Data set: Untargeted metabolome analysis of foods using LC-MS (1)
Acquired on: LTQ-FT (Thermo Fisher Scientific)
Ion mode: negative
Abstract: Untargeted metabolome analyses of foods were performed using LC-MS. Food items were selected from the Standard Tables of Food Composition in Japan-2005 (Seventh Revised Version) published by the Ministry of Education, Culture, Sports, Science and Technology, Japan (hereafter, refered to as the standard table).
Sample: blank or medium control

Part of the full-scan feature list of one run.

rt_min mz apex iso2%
94.47 424.932 8.2e2 -
94.52 298.247 7.2e2 -
94.64 394.583 1.2e3 -
94.64 211.207 7.0e2 -
94.69 255.197 7.1e2 -
94.69 394.574 5.9e2 -
94.75 502.218 7.0e2 -
94.75 457.203 5.8e2 -
94.80 690.500 1.6e3 -
94.80 613.779 1.4e3 -
94.80 358.250 5.5e2 -
94.80 613.767 5.5e2 -
94.86 613.792 1.8e3 -
94.86 341.252 6.6e2 -
94.86 211.207 5.9e2 -
94.91 613.820 2.0e3 -
94.91 424.954 1.0e3 -
95.03 424.945 8.4e2 -
95.08 312.172 1.2e3 -
95.08 394.583 8.4e2 -
95.14 552.414 1.5e3 -
95.14 285.244 1.4e3 -
95.14 460.347 6.8e2 -
95.20 358.250 7.2e2 -
95.25 315.254 1.8e3 -
95.25 439.219 1.3e3 -
95.37 690.549 1.5e3 -
95.37 613.823 1.5e3 -
95.37 424.956 8.5e2 -
95.42 394.594 1.1e3 -
95.42 424.949 1.1e3 -
95.42 1348.940 9.2e2 -
95.42 755.509 5.9e2 -
95.48 613.814 1.7e3 -
95.48 340.239 1.0e3 -
95.48 613.834 6.1e2 -
95.48 690.561 5.2e2 -
95.53 613.796 1.7e3 -
95.53 454.274 5.2e2 -
95.59 426.243 5.4e2 -
95.70 690.499 9.6e2 -
95.70 329.252 8.2e2 -
95.70 424.928 7.4e2 -
95.70 341.252 5.7e2 -
95.70 450.790 5.2e2 -
95.75 789.158 1.5e3 -
95.75 552.410 1.4e3 -
95.75 424.935 1.1e3 -
95.75 394.582 1.0e3 -
95.75 1104.809 7.9e2 -
95.81 524.194 2.0e3 -
95.81 550.141 2.0e3 -
95.81 552.424 1.9e3 -
95.81 816.439 1.9e3 82
95.81 1079.773 1.9e3 -
95.81 394.589 1.8e3 -
95.81 826.432 1.8e3 -
95.81 844.460 1.8e3 -
95.81 790.491 1.7e3 -
95.81 780.463 1.7e3 -
95.81 862.408 1.7e3 -
95.81 424.945 1.7e3 -
95.81 532.131 1.6e3 -
95.81 1381.006 1.4e3 -
95.81 460.354 1.3e3 -
95.81 798.429 1.3e3 -
95.81 534.128 1.2e3 -
95.81 876.387 1.2e3 -
95.81 502.206 1.1e3 -
95.81 570.163 1.1e3 -
95.81 812.452 1.0e3 -
95.81 1088.763 1.0e3 -
95.81 602.171 1.0e3 -
95.81 490.130 1.0e3 -
95.81 788.442 1.0e3 -
95.81 574.176 9.9e2 -
95.81 588.155 9.8e2 -
95.81 844.398 9.3e2 -
95.81 1081.769 9.1e2 -
95.81 1104.830 8.5e2 -
95.81 818.486 8.2e2 -
95.81 840.411 7.9e2 -
95.81 700.441 7.5e2 -
95.81 868.468 7.2e2 -
95.81 855.457 6.8e2 -
95.81 368.283 6.8e2 -
95.81 448.262 6.7e2 -
95.81 805.474 6.6e2 -
95.81 1109.431 6.0e2 -
95.81 520.971 6.0e2 -
95.81 560.170 5.5e2 -
95.81 801.427 5.4e2 -
95.81 868.433 5.3e2 -
95.81 527.075 5.2e2 -
95.86 789.171 2.1e3 -
95.86 920.699 1.4e3 -
95.86 424.955 9.2e2 -
95.86 500.122 6.4e2 -
95.86 486.143 6.3e2 -
95.86 299.202 5.9e2 -
